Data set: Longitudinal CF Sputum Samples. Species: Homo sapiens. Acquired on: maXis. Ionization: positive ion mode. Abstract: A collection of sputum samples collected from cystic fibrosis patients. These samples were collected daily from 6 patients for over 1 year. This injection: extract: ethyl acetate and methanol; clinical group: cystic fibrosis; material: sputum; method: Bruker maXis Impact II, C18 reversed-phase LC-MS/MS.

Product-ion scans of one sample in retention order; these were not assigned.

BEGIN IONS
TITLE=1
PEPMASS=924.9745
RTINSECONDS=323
253.1156 10
721.8824 4
722.3843 4
733.3736 4
777.3566 4
777.9317 4
778.4130 4
778.9222 4
817.4319 6
849.4030 4
868.9619 6
869.4560 6
879.9496 5
880.4429 4
912.9821 6
922.0112 100
923.0156 20
924.9721 11
END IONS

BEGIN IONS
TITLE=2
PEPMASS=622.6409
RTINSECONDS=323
129.0600 25
129.0994 32
157.1363 34
169.0948 39
186.0942 25
188.0995 100
216.0963 59
361.2708 23
399.2256 33
536.2751 25
545.2888 33
549.9568 31
550.2689 46
550.6157 40
581.2828 35
593.3191 26
602.6168 29
618.0087 33
END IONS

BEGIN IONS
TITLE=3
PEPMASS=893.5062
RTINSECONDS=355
178.0584 8
229.1538 100
230.1555 14
329.1795 11
337.2681 8
471.2068 8
628.5965 9
629.5457 11
630.5537 13
640.3748 13
641.3806 11
691.8952 10
731.3760 8
792.4243 10
811.2700 9
835.8184 10
849.9751 14
869.5179 9
END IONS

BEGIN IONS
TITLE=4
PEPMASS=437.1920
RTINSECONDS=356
103.0519 5
111.0536 4
112.0809 4
112.9703 5
116.0090 4
120.0788 24
128.0566 5
129.0723 7
158.9755 78
160.9700 4
162.0229 5
168.9767 4
196.9947 7
201.1625 5
275.0360 11
303.1185 4
304.1179 4
437.1929 100
END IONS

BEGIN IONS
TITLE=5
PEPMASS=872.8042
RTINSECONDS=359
215.1398 13
265.2725 16
306.1546 12
343.1975 38
344.1989 13
437.1938 46
453.1744 13
454.1752 29
455.1732 32
462.2473 13
462.3367 100
463.3513 18
575.3271 16
739.4112 13
790.7446 14
793.4323 17
834.7843 17
872.8082 15
END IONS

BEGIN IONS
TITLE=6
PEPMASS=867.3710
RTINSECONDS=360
207.9948 8
262.0011 5
277.1526 5
339.6747 5
437.1955 14
453.1680 100
454.1696 34
455.1715 13
495.0468 5
547.2800 6
603.5295 24
604.5369 13
605.5422 7
730.2252 5
734.3978 5
772.9429 6
802.8948 5
829.1005 5
END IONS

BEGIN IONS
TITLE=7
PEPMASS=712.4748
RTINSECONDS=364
81.0655 4
120.0890 4
243.1676 4
262.2507 6
264.2332 3
280.2621 100
281.2610 17
298.2731 10
299.2709 3
354.0539 5
437.1921 37
438.2013 7
438.3509 4
439.1959 7
454.1668 4
463.7396 4
529.4930 3
626.0169 4
END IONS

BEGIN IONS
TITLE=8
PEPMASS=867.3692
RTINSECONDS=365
437.1931 5
453.1647 100
454.1709 31
455.1647 11
604.5396 2
605.5442 4
606.5433 2
END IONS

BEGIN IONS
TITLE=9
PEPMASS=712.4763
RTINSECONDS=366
250.2498 6
262.2527 3
280.2618 100
281.2659 20
295.1437 2
298.2736 11
437.1943 11
438.1970 4
END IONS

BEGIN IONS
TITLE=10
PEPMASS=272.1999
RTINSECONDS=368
120.0421 2
158.0595 4
159.0659 100
160.0709 12
168.0809 8
172.0750 55
173.0803 16
184.0743 40
185.0803 16
186.0909 8
187.0913 2
198.0911 3
270.1832 6
272.1997 71
END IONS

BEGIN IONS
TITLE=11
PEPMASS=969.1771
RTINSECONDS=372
86.0990 8
120.0782 12
279.1691 100
280.1835 14
281.1867 8
392.2518 11
603.5415 7
630.6343 7
731.3821 8
866.7780 9
876.1151 10
897.3264 8
899.4509 8
925.7988 17
937.9973 13
963.8306 9
967.4740 9
969.1851 10
END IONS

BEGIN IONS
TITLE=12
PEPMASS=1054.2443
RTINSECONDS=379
184.0706 8
247.1097 6
341.1463 9
358.1732 100
359.1753 23
427.1830 6
431.3121 5
471.2601 9
630.5560 7
736.1104 5
848.2843 5
987.6426 5
1048.5638 9
1048.8674 7
1051.0454 6
1051.9519 5
1052.6045 6
1054.2383 9
END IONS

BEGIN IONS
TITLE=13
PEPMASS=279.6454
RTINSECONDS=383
85.0633 19
101.0590 17
104.1049 21
112.9886 36
124.9975 58
136.9311 19
153.0082 16
154.9376 28
167.0211 29
181.0272 33
184.0739 100
185.0909 15
190.9602 60
192.9571 17
213.9993 19
216.9814 64
240.0970 86
257.1088 16
END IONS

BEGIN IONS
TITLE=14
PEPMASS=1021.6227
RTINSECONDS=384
184.0725 51
185.0736 4
483.2437 2
520.3381 100
521.3397 31
522.3502 4
524.2716 5
542.3184 8
END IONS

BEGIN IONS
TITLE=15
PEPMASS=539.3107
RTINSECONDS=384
146.9804 73
147.1121 3
184.0700 15
240.0966 5
337.2734 33
338.2656 6
339.2808 3
343.1916 3
351.1271 3
359.2509 9
408.6959 3
479.1768 4
483.2478 100
484.2496 12
495.1544 4
497.2002 6
498.1892 4
539.3085 13
END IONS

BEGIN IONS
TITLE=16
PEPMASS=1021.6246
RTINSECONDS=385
184.0713 37
280.1331 3
283.2828 3
330.2767 3
361.2738 7
502.2820 4
503.3095 3
504.3348 3
520.3374 100
521.3429 20
522.3456 3
524.2764 7
542.3173 11
544.3629 4
545.3478 4
566.3260 4
566.8265 3
603.5508 3
END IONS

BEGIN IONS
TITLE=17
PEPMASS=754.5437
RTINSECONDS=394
147.1152 6
184.0692 4
260.1937 7
268.2277 6
282.2806 5
313.2742 12
339.2904 4
361.2734 11
373.2801 6
382.2687 21
383.2726 6
392.2892 4
467.3607 10
468.3585 3
495.3508 14
496.3668 4
613.5576 3
754.5438 100
END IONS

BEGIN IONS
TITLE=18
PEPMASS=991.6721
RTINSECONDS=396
184.0715 46
199.1737 5
223.1604 6
339.2893 7
459.2564 8
460.2446 6
478.3364 12
496.3370 100
497.3403 31
498.3694 6
518.3248 20
519.3154 6
520.3240 6
526.3157 6
534.2899 5
629.7939 6
739.4112 5
991.6803 50
END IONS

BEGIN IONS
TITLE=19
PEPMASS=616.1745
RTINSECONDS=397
95.0837 5
206.0891 5
282.2833 7
283.1473 4
284.3014 6
311.1418 4
339.2853 8
343.0347 5
488.8902 6
495.0002 5
497.0072 5
533.4205 5
543.2194 6
555.1642 5
557.1557 24
558.1605 5
614.1854 8
616.1777 100
END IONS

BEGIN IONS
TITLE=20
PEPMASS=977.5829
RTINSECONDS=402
104.1061 14
179.0681 9
184.0696 10
313.2699 58
314.2730 8
339.2881 18
339.3279 8
340.2892 9
436.2796 22
437.2908 11
454.2933 100
455.2932 20
456.2987 10
496.3349 67
497.3413 33
518.3275 21
519.3154 11
629.5856 9
END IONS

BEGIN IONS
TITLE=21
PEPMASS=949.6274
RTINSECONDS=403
184.0719 10
199.1011 5
215.1401 5
247.0676 5
329.1447 6
340.3420 5
496.3371 100
497.3400 22
518.3193 34
519.3297 18
525.2953 5
562.2537 5
589.7859 5
628.5315 5
629.3499 6
743.6010 5
858.9335 6
878.2097 5
END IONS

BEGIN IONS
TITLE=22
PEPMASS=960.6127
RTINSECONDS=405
184.0710 16
241.1154 3
339.2871 100
340.2913 17
340.3875 3
341.2957 4
480.3052 24
481.3038 5
482.3124 3
485.2606 6
522.3461 7
523.3742 4
526.3179 3
544.3342 20
545.3295 7
760.4310 3
813.8931 3
876.4249 3
END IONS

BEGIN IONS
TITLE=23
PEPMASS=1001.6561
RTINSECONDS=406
184.0720 40
185.0755 3
339.2868 8
480.3030 5
504.3459 3
522.3527 100
523.3580 29
524.3650 5
544.3343 5
END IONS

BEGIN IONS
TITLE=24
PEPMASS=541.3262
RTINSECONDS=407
86.0992 3
104.1069 4
146.9806 42
164.9878 3
184.0713 9
240.0991 18
339.2215 3
339.2852 39
340.2897 3
361.2698 4
372.1794 5
475.2113 5
476.2091 2
485.2608 100
486.2660 8
511.7896 4
512.2924 4
541.3232 18
END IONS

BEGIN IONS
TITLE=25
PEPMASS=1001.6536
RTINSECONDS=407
104.1060 10
168.0652 4
184.0724 48
185.0697 4
186.0790 5
222.1348 4
274.0990 4
320.9836 3
339.2861 9
497.3447 4
504.3323 4
522.3547 100
523.3546 42
544.3315 22
545.3470 10
575.1955 3
630.6224 4
840.7121 4
END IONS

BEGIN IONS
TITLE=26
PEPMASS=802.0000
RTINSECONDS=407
102.0560 8
104.1042 17
138.1356 7
169.0858 8
184.0723 65
361.2823 10
429.1839 8
485.2653 13
511.7929 8
522.3508 9
541.3259 29
544.3361 100
545.3467 20
605.5558 18
606.5468 9
620.5646 9
710.4398 7
798.6382 8
END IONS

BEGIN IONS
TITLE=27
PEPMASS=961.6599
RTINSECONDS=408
109.1006 3
184.0719 56
185.0726 5
308.2944 4
339.2886 30
340.2915 5
440.3131 11
462.3094 5
480.3027 25
481.3140 14
484.2790 6
485.2605 6
502.2928 5
522.3521 100
523.3600 29
524.2644 7
544.3292 9
851.4178 3
END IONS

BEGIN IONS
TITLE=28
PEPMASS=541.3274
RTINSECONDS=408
104.1086 10
109.0959 8
110.0708 9
136.1264 9
146.9800 66
164.9958 10
184.0746 19
240.1409 11
247.2337 9
339.2870 51
366.3057 9
439.2018 13
453.3395 8
485.2607 100
485.3195 10
511.7935 10
523.3423 8
541.3344 9
END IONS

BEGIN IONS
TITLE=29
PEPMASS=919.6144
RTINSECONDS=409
205.0685 7
216.0650 8
339.2862 46
339.3390 6
340.2953 6
379.2578 16
397.2746 13
419.2509 9
422.3055 15
440.3094 97
441.3238 17
462.2982 31
463.3164 11
480.3070 100
481.3124 14
482.3627 14
504.3464 7
655.5651 10
END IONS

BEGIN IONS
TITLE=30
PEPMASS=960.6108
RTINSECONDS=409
198.0497 2
216.0625 3
265.2467 3
339.2891 28
340.2903 6
419.2580 4
440.3134 2
462.2972 15
463.3013 7
480.3062 100
481.3088 28
482.3124 5
482.3581 17
483.3689 3
522.3495 3
END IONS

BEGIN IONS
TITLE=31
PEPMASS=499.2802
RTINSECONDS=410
104.1075 5
184.0729 17
185.0775 4
195.0003 9
269.1789 4
313.2729 5
339.2888 15
361.2745 6
441.2344 13
451.4820 4
457.2020 5
459.2484 100
459.3537 4
460.2512 6
475.2197 20
476.2175 9
496.3394 8
497.3530 6
END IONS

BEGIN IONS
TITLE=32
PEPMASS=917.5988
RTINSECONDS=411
104.1066 9
216.0647 4
339.2900 26
340.2980 6
364.2593 3
419.2564 3
420.2843 3
438.2982 35
439.3016 12
440.3158 3
462.2949 14
463.3019 4
480.3083 71
481.3116 15
482.2593 3
482.3575 100
483.3618 22
504.3423 4
END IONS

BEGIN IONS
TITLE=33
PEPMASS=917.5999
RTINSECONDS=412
95.0840 3
104.1035 3
164.9910 3
339.2894 27
419.2562 4
438.2976 19
462.2886 7
480.3074 31
480.3400 29
481.3473 11
482.2625 9
482.3595 100
483.2604 3
483.3634 15
505.3317 3
522.3516 6
544.3326 6
778.4257 3
END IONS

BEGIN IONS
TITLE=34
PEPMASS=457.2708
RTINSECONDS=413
120.9645 4
123.1179 3
128.0708 4
149.0566 3
176.9945 9
196.9630 3
228.9789 3
266.2971 4
284.2950 12
337.2957 3
399.2413 7
400.9742 3
417.2356 100
420.1931 4
433.2116 3
437.2202 4
451.2126 9
452.2191 5
END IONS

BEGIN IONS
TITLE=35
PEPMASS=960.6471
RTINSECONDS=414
227.0934 4
341.2448 5
438.2992 11
439.2946 5
441.1954 5
480.3445 32
481.3358 5
482.3595 16
504.3363 6
522.3576 100
523.3560 61
524.3594 13
544.3506 5
605.5637 6
732.9150 4
759.1320 5
870.4956 5
872.0029 5
END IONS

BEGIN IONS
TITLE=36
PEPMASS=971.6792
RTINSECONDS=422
104.1051 15
405.2530 10
446.2912 13
464.3102 60
465.3177 24
486.2999 9
488.3622 9
506.3555 40
507.3287 9
507.3710 10
508.2740 11
508.3749 100
509.3816 24
510.3550 23
605.5430 12
689.1968 8
923.5091 8
952.1104 8
END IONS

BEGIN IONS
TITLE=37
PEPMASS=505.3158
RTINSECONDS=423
104.1050 100
124.9996 9
181.0236 17
184.0728 52
209.1306 3
209.2213 2
240.0986 24
241.1039 3
269.2276 2
363.2053 2
365.3025 11
365.4227 3
366.3068 3
367.3180 3
446.2665 3
447.2263 3
490.3526 3
502.3184 3
END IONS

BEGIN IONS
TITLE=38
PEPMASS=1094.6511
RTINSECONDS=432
336.3259 7
339.2847 2
353.3052 23
354.3048 8
433.2776 4
476.3114 18
477.3247 3
490.3286 22
491.3269 8
492.3339 3
494.3239 100
495.3274 23
496.3269 5
496.3725 4
505.1853 3
521.3089 3
881.9689 3
929.5936 3
END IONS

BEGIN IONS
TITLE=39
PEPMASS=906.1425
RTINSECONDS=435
288.2473 8
383.1602 7
456.1679 7
561.2991 7
583.3377 8
627.5361 100
628.5406 63
629.5416 40
630.5571 14
631.5476 7
643.5684 8
649.5176 12
764.6857 7
780.9925 7
811.5256 7
904.5150 12
904.5687 7
906.1333 21
END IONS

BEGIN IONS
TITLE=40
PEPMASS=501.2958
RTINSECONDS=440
120.9648 4
164.0089 3
301.1292 2
341.3026 17
361.2737 2
443.2540 11
461.2631 100
461.3700 2
462.2686 7
477.2273 3
477.2622 2
495.2387 6
END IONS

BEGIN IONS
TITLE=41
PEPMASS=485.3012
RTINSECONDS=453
124.0552 3
169.0432 3
176.9901 17
190.9583 4
195.0004 11
294.3234 8
295.3195 3
311.2130 3
341.3028 6
364.9672 5
427.2605 10
439.7917 3
445.2650 100
445.3719 3
446.2671 8
461.2477 3
462.2366 3
479.2480 4
END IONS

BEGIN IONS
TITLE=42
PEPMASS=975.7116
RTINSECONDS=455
104.1069 6
216.1057 3
216.1367 6
466.3259 6
488.3112 3
508.3741 46
509.3772 22
510.2908 19
510.3899 100
510.5161 5
511.2948 4
511.3926 43
512.4069 6
530.3541 4
627.5380 4
632.6251 3
799.4141 3
851.9860 3
END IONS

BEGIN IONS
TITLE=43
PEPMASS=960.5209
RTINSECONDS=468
120.0799 22
237.1213 100
238.1276 19
555.2532 23
684.3148 12
704.3731 16
742.3986 14
782.3823 19
792.4263 17
872.1416 16
881.4286 11
889.9813 24
890.4843 28
930.4852 21
930.8669 24
931.4910 11
954.1724 12
955.5474 26
END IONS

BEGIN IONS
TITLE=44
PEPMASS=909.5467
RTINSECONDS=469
184.0736 34
201.1676 9
267.2646 11
283.0184 100
284.0205 11
286.9883 15
340.0367 9
342.3017 11
462.2540 11
478.3010 10
627.5298 29
628.5404 13
629.5452 57
630.5556 25
649.5277 9
650.5129 11
651.5281 14
909.5540 49
END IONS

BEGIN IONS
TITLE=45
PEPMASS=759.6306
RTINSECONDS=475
98.9839 5
184.0721 100
263.3059 4
274.0877 3
313.2751 8
325.1619 4
337.2716 10
339.2882 31
340.2924 6
341.2923 4
361.3464 5
366.3113 4
421.3400 3
577.5157 39
578.5166 7
615.5724 3
617.5849 6
619.5902 9
END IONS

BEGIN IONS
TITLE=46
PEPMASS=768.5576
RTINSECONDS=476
135.1210 7
164.0072 13
166.0094 5
184.0743 100
339.2812 8
361.2061 6
389.3111 8
413.2203 5
417.7086 7
577.5112 8
605.5477 8
606.5537 10
627.5309 19
628.5447 6
629.5483 28
631.5493 16
687.3864 5
768.5637 11
END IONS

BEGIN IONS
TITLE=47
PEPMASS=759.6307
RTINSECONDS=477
106.0605 3
155.0246 2
184.0723 100
185.0752 11
207.9996 2
264.2697 3
265.2506 2
312.2658 3
313.2696 2
337.2730 3
338.2767 3
339.2877 23
365.3034 3
393.3072 2
462.2951 3
577.5154 30
578.5181 7
615.5609 4
END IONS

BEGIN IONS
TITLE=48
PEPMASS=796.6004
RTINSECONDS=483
184.0720 100
185.0708 2
194.9982 3
208.0076 2
246.9062 2
267.2048 2
341.3011 2
387.1940 3
470.4179 2
605.5492 4
606.5602 4
607.5596 15
608.5627 11
609.5541 4
655.5589 9
656.5586 3
737.5471 4
796.5996 3
END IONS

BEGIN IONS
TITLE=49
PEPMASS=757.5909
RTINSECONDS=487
184.0725 100
185.0789 10
269.2249 8
309.3083 9
337.2736 24
338.2739 9
339.2899 30
340.2943 11
361.2735 9
362.2734 9
363.2868 26
393.3072 8
418.3031 10
446.3403 8
613.5547 20
614.5549 16
615.5589 10
617.5909 10
END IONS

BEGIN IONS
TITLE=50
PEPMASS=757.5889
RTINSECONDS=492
184.0730 100
337.2701 18
338.2752 9
339.2856 46
340.2931 15
361.2754 7
362.2680 8
363.2850 17
364.2846 9
365.3191 8
366.3069 9
392.3091 9
416.2946 7
577.5147 16
613.5488 13
614.5592 15
615.5638 12
616.5737 8
END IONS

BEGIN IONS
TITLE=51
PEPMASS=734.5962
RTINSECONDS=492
121.1067 7
135.1160 12
184.0724 100
185.0785 8
294.3178 9
308.3003 10
339.2870 65
340.2911 38
341.3048 11
392.2889 14
393.2933 10
433.8162 8
551.4925 10
589.5493 14
590.5518 13
591.5696 32
592.5347 8
592.5702 7
END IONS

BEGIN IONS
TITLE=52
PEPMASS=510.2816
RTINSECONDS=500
104.1042 17
111.1118 4
127.1088 5
175.0301 4
183.0616 5
184.0735 5
225.0767 6
243.1216 5
263.1199 4
351.2166 5
384.1573 4
397.1411 7
453.2169 33
454.2204 11
454.2468 9
455.2160 10
510.2818 100
END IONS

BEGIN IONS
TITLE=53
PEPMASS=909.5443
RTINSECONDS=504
184.0716 100
184.1161 10
185.0788 13
227.1436 14
261.0950 10
283.0172 84
342.3118 11
627.5472 19
628.5338 22
629.5500 44
630.5359 14
649.5065 9
649.5540 10
651.5226 16
795.5021 9
837.5474 10
907.7218 14
909.5384 39
END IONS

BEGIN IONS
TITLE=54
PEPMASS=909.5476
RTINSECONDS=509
184.0716 100
185.0756 7
283.0164 71
284.0234 10
287.9914 6
376.7555 16
627.5330 16
627.5748 6
628.5373 23
629.5497 10
630.5394 9
649.5143 19
650.5313 9
724.7087 6
789.6091 6
906.7189 9
907.5423 8
909.5471 32
END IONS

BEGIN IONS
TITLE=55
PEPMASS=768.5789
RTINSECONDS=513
164.0072 19
184.0721 100
185.0742 4
195.0031 4
237.1496 3
389.3083 9
563.5411 4
577.5158 4
579.5196 6
605.5454 6
627.5308 9
629.5480 11
631.5673 6
709.5244 7
710.5225 6
712.5356 3
725.5204 3
768.5775 7
END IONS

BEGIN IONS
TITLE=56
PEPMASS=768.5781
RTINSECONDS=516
95.0826 5
95.0972 4
109.0654 4
120.9657 6
146.9771 4
164.0067 14
184.0730 100
186.0733 4
361.2628 4
389.3027 13
605.5497 5
627.5319 14
628.5446 5
629.5440 13
630.5457 11
631.5512 9
709.5157 4
725.5029 8
END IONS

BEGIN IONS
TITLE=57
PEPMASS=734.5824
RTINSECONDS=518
97.0638 6
109.0993 9
184.0721 100
185.0701 11
265.2554 9
308.2974 9
313.2676 6
339.2854 67
340.2924 34
341.2933 11
392.2895 14
393.2983 7
589.5537 6
590.5456 6
591.5352 13
591.5688 20
592.5240 10
592.5659 9
END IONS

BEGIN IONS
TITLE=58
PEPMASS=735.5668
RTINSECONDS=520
96.0904 4
122.1343 4
125.0043 4
165.0507 4
169.2013 3
184.0725 100
185.0757 12
193.0797 3
340.2944 22
341.2914 9
393.2993 6
476.3567 4
590.5610 5
591.5262 12
591.5664 10
592.5781 9
593.5818 6
735.5587 4
END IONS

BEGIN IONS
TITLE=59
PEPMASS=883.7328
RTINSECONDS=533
98.9812 3
184.0726 100
185.0763 11
283.0205 10
341.2993 4
603.5309 7
605.5404 4
627.5391 9
879.7076 4
880.7109 11
881.7056 6
883.7351 6
END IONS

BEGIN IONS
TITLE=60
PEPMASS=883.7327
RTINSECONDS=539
124.9989 2
184.0726 100
185.0779 13
186.0770 2
283.0154 5
341.3021 6
603.5375 6
604.5319 5
605.5472 4
606.5442 4
607.5417 2
627.5309 14
628.5365 3
879.6920 3
880.7158 7
881.7025 4
881.7624 2
883.7404 4
END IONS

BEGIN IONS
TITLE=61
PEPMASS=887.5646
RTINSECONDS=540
86.0930 4
184.0709 100
185.0724 14
186.0772 5
262.0511 6
283.0162 23
284.0197 7
341.3050 29
342.3105 6
627.5296 51
628.5401 14
629.5574 37
630.5532 13
631.5610 5
884.7461 11
885.5446 6
885.6558 7
885.7492 5
END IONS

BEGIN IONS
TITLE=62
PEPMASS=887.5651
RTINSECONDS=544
129.1013 8
161.1028 8
184.0719 100
185.0729 16
203.1796 14
267.2709 7
283.0170 41
341.3086 31
625.5326 8
627.5345 69
628.5367 47
629.5443 53
630.5571 23
883.7198 11
884.7645 13
885.5357 10
885.7527 14
887.5709 19
END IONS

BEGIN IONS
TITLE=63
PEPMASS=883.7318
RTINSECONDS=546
124.9956 2
184.0723 100
184.1083 3
185.0771 19
186.0765 3
283.0206 4
341.3020 8
603.5268 6
605.5419 6
606.5464 3
627.5356 8
628.5409 2
879.6970 4
880.7117 8
881.7119 11
883.7369 7
END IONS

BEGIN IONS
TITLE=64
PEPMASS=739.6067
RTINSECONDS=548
123.0421 3
125.0008 3
184.0719 43
185.0816 5
186.0712 4
215.1420 2
339.2917 7
381.2985 100
382.2999 19
429.3106 2
480.3237 2
525.2191 2
552.5023 2
559.5001 3
560.5046 3
579.4047 3
683.4979 5
735.6124 3
END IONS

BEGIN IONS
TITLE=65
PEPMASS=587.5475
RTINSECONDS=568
95.0851 6
104.1087 14
123.0407 5
139.1114 6
166.0641 4
181.0890 5
184.0765 10
238.1539 5
249.1751 4
326.1651 4
341.2587 4
398.2243 4
419.3141 5
483.3522 5
486.3867 4
529.3760 11
530.3636 9
587.5460 100
END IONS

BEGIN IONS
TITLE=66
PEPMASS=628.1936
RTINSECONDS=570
167.0544 28
223.0630 48
224.0605 30
225.0402 33
266.9958 16
281.0540 21
285.0136 32
297.0793 16
299.0569 41
300.0629 13
341.0173 18
355.0696 100
356.0729 57
357.0715 27
359.0240 26
361.0321 14
371.1021 40
373.0895 15
END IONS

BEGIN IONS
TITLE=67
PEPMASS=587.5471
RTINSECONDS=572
81.0671 6
104.1055 8
123.0786 7
125.0032 3
127.1424 6
149.1296 3
177.1310 4
184.0721 8
225.1487 4
248.1270 5
294.1145 5
333.1963 3
405.9794 4
430.2995 4
460.2786 3
498.4073 3
529.3574 15
587.5464 100
END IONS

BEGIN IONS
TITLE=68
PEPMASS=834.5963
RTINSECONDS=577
184.0719 93
185.0744 19
236.2362 17
264.2681 74
265.2713 18
282.2780 8
361.2743 28
363.2853 8
474.4642 22
475.4722 9
492.4768 100
493.4802 48
494.4925 8
776.5961 7
816.5834 33
817.5928 11
830.6815 7
831.7060 7
END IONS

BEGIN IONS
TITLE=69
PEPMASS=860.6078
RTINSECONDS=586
184.0719 58
185.0735 6
250.2519 7
262.2519 99
263.2561 21
280.2620 14
281.2709 5
488.4764 6
489.4779 3
500.4805 18
501.4869 7
502.4897 3
518.4923 100
519.4948 35
520.4994 8
842.5970 24
843.6019 9
844.6020 3
END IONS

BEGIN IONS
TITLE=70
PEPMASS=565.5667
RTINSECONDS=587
104.1053 13
124.9970 20
139.0701 10
184.0763 30
224.1966 8
237.1486 9
267.2657 9
279.2000 7
281.2989 25
282.2785 100
283.2832 17
299.3130 19
300.3187 10
309.3235 12
310.3102 96
311.3111 38
327.3365 9
565.5667 8
END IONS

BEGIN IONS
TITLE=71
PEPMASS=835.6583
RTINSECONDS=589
184.0703 100
207.9996 23
361.2726 42
362.2790 14
389.3852 9
474.3712 25
651.5308 21
652.5989 15
653.5476 22
695.6286 12
696.6432 7
774.5838 10
776.5926 23
777.5526 10
777.5962 13
778.5529 7
778.5939 9
835.6653 35
END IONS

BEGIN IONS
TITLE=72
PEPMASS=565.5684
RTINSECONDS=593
104.1028 11
123.0769 12
124.0329 8
151.1491 11
155.0672 9
159.1234 9
184.0703 30
282.2794 83
283.2802 39
299.3034 12
307.1113 8
309.3264 15
310.3137 100
311.3205 15
327.3318 22
354.3078 9
415.3472 11
491.3587 9
END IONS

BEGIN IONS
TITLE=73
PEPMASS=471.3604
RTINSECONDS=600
107.0482 6
121.0611 7
128.0497 6
135.1122 7
161.0846 7
211.2009 6
268.2971 23
270.3042 8
281.0985 8
292.2888 7
311.2511 6
326.2875 100
327.2858 18
328.2937 7
368.3503 10
425.3512 6
454.3354 10
471.3601 21
END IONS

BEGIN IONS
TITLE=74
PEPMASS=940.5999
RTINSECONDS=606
184.0686 11
253.1501 7
267.0963 11
349.2318 9
415.1735 9
443.2519 7
487.7711 12
529.3024 16
583.2439 8
605.5460 7
617.4147 7
622.3317 7
749.4194 7
811.6096 8
849.4575 7
901.6055 9
938.5871 15
940.6042 100
END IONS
